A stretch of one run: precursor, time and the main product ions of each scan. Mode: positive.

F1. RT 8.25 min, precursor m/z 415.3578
pk 81.068 9; pk 95.084 7; pk 147.118 7; pk 151.154 6; pk 159.124 8;
pk 175.110 6; pk 183.122 10; pk 208.895 6; pk 214.142 7; pk 259.247 8;
pk 397.335 7; pk 413.316 13; pk 413.365 7; pk 415.360 100

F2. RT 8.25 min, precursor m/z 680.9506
pk 193.063 6; pk 245.078 6; pk 300.273 6; pk 337.101 63; pk 338.107 19;
pk 365.135 100; pk 366.135 19; pk 411.895 6; pk 673.947 6; pk 677.350 11;
pk 677.397 14; pk 678.496 15; pk 679.434 11; pk 680.945 28

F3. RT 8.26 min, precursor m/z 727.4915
pk 117.094 6; pk 186.121 5; pk 233.174 6; pk 302.210 7; pk 302.705 5;
pk 505.339 5; pk 717.509 5; pk 724.397 8; pk 724.471 21; pk 724.979 18;
pk 725.393 6; pk 725.482 17; pk 725.829 5; pk 727.493 100

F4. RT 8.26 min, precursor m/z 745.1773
pk 117.092 5; pk 286.858 4; pk 430.913 5; pk 447.305 5; pk 472.910 4;
pk 496.341 5; pk 496.842 4; pk 505.324 5; pk 583.401 6; pk 679.462 5;
pk 743.184 8; pk 743.347 4; pk 743.524 19; pk 745.180 100

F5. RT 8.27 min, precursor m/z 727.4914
pk 99.081 4; pk 117.090 4; pk 184.890 3; pk 186.122 4; pk 273.190 5;
pk 331.238 5; pk 337.115 3; pk 389.251 3; pk 724.478 7; pk 724.978 5;
pk 725.467 5; pk 725.504 7; pk 725.836 3; pk 727.494 100

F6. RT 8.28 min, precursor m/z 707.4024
pk 117.090 4; pk 145.110 4; pk 175.145 4; pk 337.114 5; pk 365.136 20;
pk 366.146 7; pk 521.208 6; pk 651.333 17; pk 670.429 7; pk 703.453 5;
pk 703.545 5; pk 704.610 6; pk 705.442 8; pk 707.398 100

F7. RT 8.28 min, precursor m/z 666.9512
pk 87.046 62; pk 125.099 15; pk 200.122 16; pk 203.127 18; pk 226.957 26;
pk 366.149 16; pk 525.373 17; pk 599.430 100; pk 600.432 20; pk 621.401 23;
pk 646.418 34; pk 663.454 29; pk 664.443 25; pk 666.952 54

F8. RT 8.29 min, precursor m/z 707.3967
pk 101.097 9; pk 117.090 9; pk 175.137 7; pk 226.949 10; pk 337.102 12;
pk 365.138 24; pk 393.304 8; pk 430.913 7; pk 670.435 8; pk 704.499 7;
pk 705.383 7; pk 705.451 16; pk 705.506 10; pk 707.396 100

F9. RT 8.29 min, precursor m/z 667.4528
pk 87.043 100; pk 226.952 33; pk 255.158 29; pk 345.259 28; pk 365.137 34;
pk 366.150 27; pk 599.422 64; pk 600.429 38; pk 621.408 27; pk 646.416 39;
pk 663.943 29; pk 664.403 30; pk 665.438 73; pk 667.456 92

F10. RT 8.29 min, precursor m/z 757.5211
pk 158.962 10; pk 226.945 8; pk 365.134 12; pk 421.230 7; pk 701.101 7;
pk 724.475 5; pk 727.472 6; pk 728.494 7; pk 753.497 6; pk 754.608 5;
pk 755.040 8; pk 755.533 12; pk 755.999 5; pk 757.524 100

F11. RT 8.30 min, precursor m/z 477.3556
pk 95.084 2; pk 184.887 2; pk 203.018 2; pk 216.921 2; pk 228.959 2;
pk 329.247 2; pk 337.104 3; pk 355.262 2; pk 379.971 2; pk 411.175 2;
pk 423.315 2; pk 475.329 12; pk 475.415 5; pk 477.352 100

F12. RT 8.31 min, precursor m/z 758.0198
pk 117.092 6; pk 165.832 4; pk 175.138 6; pk 184.888 5; pk 365.138 43;
pk 366.136 21; pk 728.492 6; pk 754.603 7; pk 755.042 6; pk 755.536 13;
pk 755.580 5; pk 756.044 7; pk 756.482 8; pk 758.020 100

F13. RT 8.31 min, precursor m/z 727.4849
pk 166.127 7; pk 175.134 5; pk 184.891 10; pk 273.180 5; pk 337.103 100;
pk 338.107 38; pk 401.235 5; pk 563.371 6; pk 724.461 12; pk 724.605 5;
pk 724.970 12; pk 725.001 12; pk 725.502 13; pk 727.492 93

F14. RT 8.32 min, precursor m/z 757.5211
pk 163.112 2; pk 226.951 2; pk 244.165 2; pk 338.106 2; pk 365.136 17;
pk 366.139 3; pk 421.174 2; pk 747.661 1; pk 754.523 1; pk 754.991 2;
pk 755.034 3; pk 755.561 5; pk 755.584 6; pk 757.522 100

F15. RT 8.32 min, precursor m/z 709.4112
pk 226.946 3; pk 337.109 6; pk 338.105 3; pk 365.134 7; pk 366.135 3;
pk 579.280 5; pk 598.284 2; pk 651.339 2; pk 653.352 6; pk 706.470 5;
pk 706.968 3; pk 707.398 30; pk 707.483 11; pk 709.412 100

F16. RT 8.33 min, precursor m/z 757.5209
pk 117.090 3; pk 200.957 1; pk 215.142 1; pk 226.957 2; pk 303.220 1;
pk 365.133 5; pk 698.503 1; pk 729.004 2; pk 747.015 1; pk 753.997 2;
pk 755.042 8; pk 755.464 2; pk 755.545 5; pk 757.522 100

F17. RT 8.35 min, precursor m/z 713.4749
pk 101.071 4; pk 229.147 6; pk 302.220 4; pk 401.231 4; pk 683.948 3;
pk 690.465 11; pk 690.975 4; pk 709.357 4; pk 709.397 3; pk 710.411 10;
pk 710.627 4; pk 711.430 4; pk 711.500 4; pk 713.476 100

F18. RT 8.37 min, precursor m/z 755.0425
pk 117.092 36; pk 157.120 16; pk 175.134 21; pk 184.892 18; pk 215.148 15;
pk 226.949 16; pk 331.205 20; pk 360.240 17; pk 389.250 16; pk 505.338 19;
pk 563.373 21; pk 679.467 18; pk 746.525 21; pk 755.042 100

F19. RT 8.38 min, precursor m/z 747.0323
pk 115.080 6; pk 117.091 21; pk 175.132 12; pk 186.126 11; pk 215.146 8;
pk 226.951 8; pk 244.169 6; pk 273.188 6; pk 447.297 8; pk 563.376 7;
pk 679.460 8; pk 744.848 72; pk 745.181 100; pk 745.517 83

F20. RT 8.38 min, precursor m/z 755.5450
pk 81.032 22; pk 117.091 45; pk 233.181 26; pk 244.169 25; pk 273.187 27;
pk 291.215 21; pk 302.206 24; pk 331.206 26; pk 505.336 37; pk 563.381 21;
pk 603.401 23; pk 679.463 22; pk 737.499 22; pk 755.546 100

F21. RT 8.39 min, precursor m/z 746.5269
pk 81.031 7; pk 115.075 8; pk 117.091 13; pk 175.133 10; pk 186.125 9;
pk 215.147 11; pk 233.173 10; pk 244.165 15; pk 273.188 10; pk 389.252 7;
pk 679.457 10; pk 737.500 8; pk 743.192 7; pk 744.846 100

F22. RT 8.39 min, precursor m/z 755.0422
pk 99.079 36; pk 117.093 55; pk 175.131 27; pk 273.189 36; pk 331.730 26;
pk 337.100 31; pk 389.258 44; pk 505.337 63; pk 561.365 26; pk 563.393 40;
pk 564.391 29; pk 737.495 29; pk 747.050 30; pk 755.042 100

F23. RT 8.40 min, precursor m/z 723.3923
pk 117.091 17; pk 158.963 9; pk 302.217 11; pk 337.101 20; pk 346.786 11;
pk 526.354 10; pk 611.850 10; pk 720.481 19; pk 720.933 12; pk 720.987 18;
pk 721.402 11; pk 721.487 17; pk 721.529 19; pk 723.394 100

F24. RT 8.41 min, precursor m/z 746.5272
pk 117.092 14; pk 175.132 8; pk 186.124 8; pk 215.148 9; pk 233.176 5;
pk 244.164 6; pk 273.185 11; pk 302.210 7; pk 389.254 7; pk 679.455 6;
pk 743.526 4; pk 744.196 6; pk 744.485 5; pk 744.847 100

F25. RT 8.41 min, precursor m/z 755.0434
pk 99.081 20; pk 101.097 26; pk 117.089 32; pk 215.144 33; pk 233.171 19;
pk 302.210 28; pk 331.232 18; pk 389.250 18; pk 447.289 19; pk 563.375 23;
pk 621.410 25; pk 679.458 34; pk 751.431 21; pk 755.038 100

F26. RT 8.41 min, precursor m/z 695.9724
pk 87.043 67; pk 175.137 27; pk 184.891 25; pk 200.120 38; pk 226.952 100;
pk 261.154 22; pk 420.886 23; pk 675.452 24; pk 675.946 24; pk 675.978 32;
pk 692.478 21; pk 693.472 75; pk 694.453 40; pk 695.969 38

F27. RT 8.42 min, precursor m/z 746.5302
pk 115.075 5; pk 117.091 8; pk 175.132 6; pk 186.125 10; pk 215.146 7;
pk 233.183 5; pk 244.166 8; pk 447.289 6; pk 505.335 6; pk 563.373 7;
pk 621.414 6; pk 737.503 5; pk 743.865 5; pk 744.848 100

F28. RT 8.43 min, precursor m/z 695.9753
pk 87.045 100; pk 117.092 21; pk 198.091 19; pk 216.921 21; pk 226.951 30;
pk 237.138 13; pk 287.185 20; pk 337.107 19; pk 603.411 16; pk 608.787 14;
pk 646.937 15; pk 675.942 22; pk 693.516 15; pk 695.978 56

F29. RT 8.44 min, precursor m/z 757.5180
pk 99.080 1; pk 175.132 1; pk 184.894 1; pk 226.954 1; pk 447.291 2;
pk 505.334 1; pk 563.382 2; pk 621.419 1; pk 679.464 1; pk 754.530 2;
pk 754.834 1; pk 755.040 4; pk 755.550 3; pk 757.522 100

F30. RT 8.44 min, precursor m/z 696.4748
pk 87.045 100; pk 88.051 23; pk 203.126 56; pk 226.952 52; pk 282.250 19;
pk 337.106 46; pk 359.207 20; pk 413.280 24; pk 487.312 18; pk 675.450 36;
pk 675.951 38; pk 676.464 20; pk 677.956 21; pk 693.495 34

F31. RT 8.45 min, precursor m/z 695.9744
pk 81.031 26; pk 87.046 49; pk 203.122 22; pk 216.923 48; pk 226.946 64;
pk 229.142 22; pk 337.106 39; pk 634.236 23; pk 675.455 72; pk 675.960 33;
pk 692.512 28; pk 693.453 51; pk 694.016 21; pk 695.972 100

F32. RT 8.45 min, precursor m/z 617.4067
pk 117.096 3; pk 206.131 4; pk 279.235 4; pk 283.263 6; pk 331.151 5;
pk 371.236 4; pk 427.355 4; pk 600.409 5; pk 614.922 4; pk 615.331 4;
pk 615.427 23; pk 615.564 5; pk 615.600 5; pk 617.408 100

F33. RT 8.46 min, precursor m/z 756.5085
pk 87.043 3; pk 117.089 4; pk 184.888 2; pk 186.124 2; pk 195.155 2;
pk 621.420 2; pk 622.422 2; pk 752.568 2; pk 753.488 2; pk 753.548 2;
pk 754.016 2; pk 754.471 3; pk 754.529 4; pk 756.511 100

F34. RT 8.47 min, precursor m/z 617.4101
pk 157.122 7; pk 173.103 3; pk 226.951 3; pk 235.156 4; pk 264.183 3;
pk 286.178 4; pk 337.100 3; pk 518.094 3; pk 546.030 3; pk 614.445 4;
pk 614.928 7; pk 615.414 14; pk 615.587 7; pk 617.407 100

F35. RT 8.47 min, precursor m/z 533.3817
pk 147.042 8; pk 160.972 4; pk 177.116 3; pk 226.951 10; pk 242.848 3;
pk 249.099 3; pk 378.743 5; pk 466.932 5; pk 530.345 7; pk 530.835 4;
pk 531.263 4; pk 531.358 11; pk 531.393 7; pk 533.378 100

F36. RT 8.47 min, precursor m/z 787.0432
pk 226.950 7; pk 273.181 6; pk 594.687 6; pk 745.180 9; pk 756.507 7;
pk 757.010 11; pk 758.023 10; pk 758.520 6; pk 782.827 7; pk 783.558 7;
pk 783.599 6; pk 784.577 11; pk 785.515 6; pk 787.046 100

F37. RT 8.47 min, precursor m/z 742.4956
pk 117.089 11; pk 186.124 18; pk 409.265 9; pk 438.289 16; pk 447.299 16;
pk 467.310 12; pk 505.334 11; pk 621.424 11; pk 679.455 14; pk 719.494 16;
pk 739.495 10; pk 740.016 11; pk 740.527 11; pk 742.495 100

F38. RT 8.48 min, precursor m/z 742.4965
pk 87.044 8; pk 157.125 7; pk 214.141 9; pk 215.148 8; pk 233.177 12;
pk 247.837 7; pk 389.250 9; pk 409.271 11; pk 447.292 9; pk 496.339 8;
pk 679.462 10; pk 720.992 7; pk 740.542 8; pk 742.497 100

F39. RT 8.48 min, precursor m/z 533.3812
pk 80.949 6; pk 90.977 8; pk 158.965 9; pk 189.140 7; pk 226.954 18;
pk 244.853 6; pk 282.287 9; pk 315.242 8; pk 340.986 6; pk 507.345 6;
pk 530.830 8; pk 531.283 6; pk 531.352 29; pk 533.382 100

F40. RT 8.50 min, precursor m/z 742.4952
pk 81.032 4; pk 244.163 7; pk 383.262 4; pk 438.784 6; pk 467.311 4;
pk 496.828 4; pk 679.455 9; pk 719.495 9; pk 719.987 9; pk 737.507 7;
pk 739.568 5; pk 740.020 4; pk 740.523 11; pk 742.497 100

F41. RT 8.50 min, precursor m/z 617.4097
pk 115.072 4; pk 183.075 5; pk 215.154 4; pk 252.883 6; pk 429.291 5;
pk 573.350 5; pk 573.885 4; pk 594.401 6; pk 595.399 5; pk 614.927 6;
pk 615.326 4; pk 615.430 13; pk 615.593 8; pk 617.406 100

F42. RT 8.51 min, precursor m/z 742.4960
pk 81.030 4; pk 87.044 7; pk 233.177 5; pk 325.899 4; pk 467.799 5;
pk 496.325 5; pk 505.325 7; pk 525.845 5; pk 679.448 5; pk 719.999 7;
pk 738.513 7; pk 740.031 8; pk 740.516 5; pk 742.496 100

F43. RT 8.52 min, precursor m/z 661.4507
pk 82.946 3; pk 184.878 4; pk 226.952 3; pk 233.077 3; pk 328.345 3;
pk 333.202 3; pk 456.818 3; pk 658.392 4; pk 658.458 4; pk 658.976 5;
pk 659.428 5; pk 659.473 8; pk 659.858 3; pk 661.452 100

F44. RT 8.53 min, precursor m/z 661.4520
pk 157.120 3; pk 221.931 3; pk 233.086 3; pk 252.872 4; pk 264.181 4;
pk 311.297 4; pk 320.863 3; pk 337.155 3; pk 545.373 3; pk 546.375 3;
pk 640.428 3; pk 659.398 3; pk 659.449 7; pk 661.452 100

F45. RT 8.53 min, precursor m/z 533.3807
pk 88.049 2; pk 158.961 5; pk 177.116 2; pk 184.887 3; pk 226.951 10;
pk 265.734 2; pk 319.223 2; pk 322.280 2; pk 358.831 2; pk 530.338 2;
pk 530.386 2; pk 531.325 4; pk 531.383 17; pk 533.381 100

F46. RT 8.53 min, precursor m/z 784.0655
pk 117.094 30; pk 175.133 31; pk 186.126 47; pk 233.175 37; pk 244.174 19;
pk 329.188 21; pk 679.460 28; pk 737.501 28; pk 776.050 20; pk 779.551 24;
pk 780.457 25; pk 781.477 19; pk 781.570 36; pk 784.065 100

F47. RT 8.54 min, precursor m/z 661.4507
pk 87.042 2; pk 151.112 2; pk 184.890 3; pk 201.117 2; pk 226.955 2;
pk 233.080 2; pk 252.878 2; pk 337.107 3; pk 403.253 2; pk 592.818 2;
pk 658.777 2; pk 658.971 4; pk 659.479 4; pk 661.451 100

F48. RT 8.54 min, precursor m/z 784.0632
pk 117.092 20; pk 175.132 23; pk 233.174 18; pk 302.207 19; pk 337.107 21;
pk 447.288 29; pk 563.368 33; pk 621.413 25; pk 776.562 25; pk 780.455 39;
pk 780.509 20; pk 781.578 28; pk 782.090 23; pk 784.067 100

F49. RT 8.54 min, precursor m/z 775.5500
pk 101.098 24; pk 117.091 100; pk 159.137 19; pk 175.128 29; pk 186.122 59;
pk 226.952 41; pk 244.164 42; pk 264.180 28; pk 273.188 49; pk 302.212 19;
pk 563.373 21; pk 564.382 20; pk 679.447 25; pk 737.502 24

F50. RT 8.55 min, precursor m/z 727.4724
pk 87.044 12; pk 175.134 2; pk 226.950 4; pk 258.161 2; pk 261.171 2;
pk 337.099 4; pk 420.891 2; pk 592.804 2; pk 705.476 2; pk 724.819 2;
pk 724.993 12; pk 725.500 17; pk 725.826 2; pk 727.474 100

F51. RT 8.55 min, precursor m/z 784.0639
pk 101.095 12; pk 117.092 39; pk 175.132 17; pk 340.240 16; pk 447.295 26;
pk 505.332 34; pk 563.384 22; pk 621.420 13; pk 679.466 18; pk 775.561 13;
pk 780.470 13; pk 781.528 16; pk 781.579 13; pk 784.065 100

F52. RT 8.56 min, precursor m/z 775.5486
pk 99.080 30; pk 117.089 100; pk 157.103 24; pk 175.131 70; pk 186.126 38;
pk 215.146 96; pk 244.166 78; pk 302.209 32; pk 389.252 33; pk 447.298 33;
pk 505.339 28; pk 563.376 26; pk 679.466 40; pk 737.498 29

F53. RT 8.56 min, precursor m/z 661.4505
pk 89.059 3; pk 157.122 4; pk 184.888 3; pk 252.874 4; pk 338.105 3;
pk 388.840 3; pk 456.783 3; pk 529.314 3; pk 570.250 3; pk 657.503 3;
pk 658.937 5; pk 658.984 3; pk 659.508 6; pk 661.453 100

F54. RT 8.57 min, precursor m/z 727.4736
pk 81.031 2; pk 87.045 4; pk 117.090 2; pk 175.134 2; pk 226.948 2;
pk 337.098 2; pk 371.242 1; pk 704.465 2; pk 704.971 2; pk 724.811 2;
pk 724.991 15; pk 725.131 2; pk 725.498 8; pk 727.474 100

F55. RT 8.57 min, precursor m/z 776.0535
pk 99.079 36; pk 117.091 100; pk 175.132 56; pk 186.126 96; pk 215.145 63;
pk 233.177 37; pk 244.166 70; pk 273.186 74; pk 302.208 40; pk 302.708 39;
pk 389.249 74; pk 447.296 56; pk 505.330 34; pk 563.373 41

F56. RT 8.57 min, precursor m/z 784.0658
pk 99.081 23; pk 117.089 20; pk 215.146 21; pk 331.221 21; pk 387.240 25;
pk 389.254 28; pk 447.291 27; pk 505.333 27; pk 563.368 21; pk 680.469 24;
pk 776.046 23; pk 780.460 21; pk 782.468 20; pk 784.061 100

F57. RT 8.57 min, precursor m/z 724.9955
pk 87.046 80; pk 117.090 29; pk 184.885 23; pk 226.951 27; pk 233.170 26;
pk 258.165 25; pk 685.446 23; pk 704.473 60; pk 704.972 39; pk 721.464 21;
pk 721.515 21; pk 722.493 30; pk 723.027 20; pk 724.997 100

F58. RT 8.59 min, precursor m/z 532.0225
pk 90.972 25; pk 123.120 23; pk 158.966 23; pk 160.197 23; pk 226.951 100;
pk 233.179 22; pk 248.163 39; pk 299.063 27; pk 346.820 38; pk 347.788 23;
pk 361.166 31; pk 452.974 23; pk 461.399 27; pk 530.071 26

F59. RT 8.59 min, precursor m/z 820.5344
pk 175.132 6; pk 232.134 6; pk 365.132 6; pk 397.238 5; pk 785.552 20;
pk 786.033 6; pk 786.541 100; pk 787.045 97; pk 787.542 53; pk 788.047 23;
pk 788.562 8; pk 798.051 5; pk 817.495 6; pk 817.540 7

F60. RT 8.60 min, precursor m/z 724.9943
pk 87.044 47; pk 117.089 13; pk 203.126 9; pk 226.952 12; pk 256.128 12;
pk 310.833 9; pk 337.102 9; pk 685.430 13; pk 704.476 18; pk 704.972 17;
pk 705.469 15; pk 721.461 9; pk 722.515 18; pk 724.991 100

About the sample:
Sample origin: Homo sapiens
Mass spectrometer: maXis
Preparation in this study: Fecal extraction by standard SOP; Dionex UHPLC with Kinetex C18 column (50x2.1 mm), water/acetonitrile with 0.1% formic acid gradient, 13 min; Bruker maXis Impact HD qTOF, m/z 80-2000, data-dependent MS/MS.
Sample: material: feces
Project: Danone fermentation study
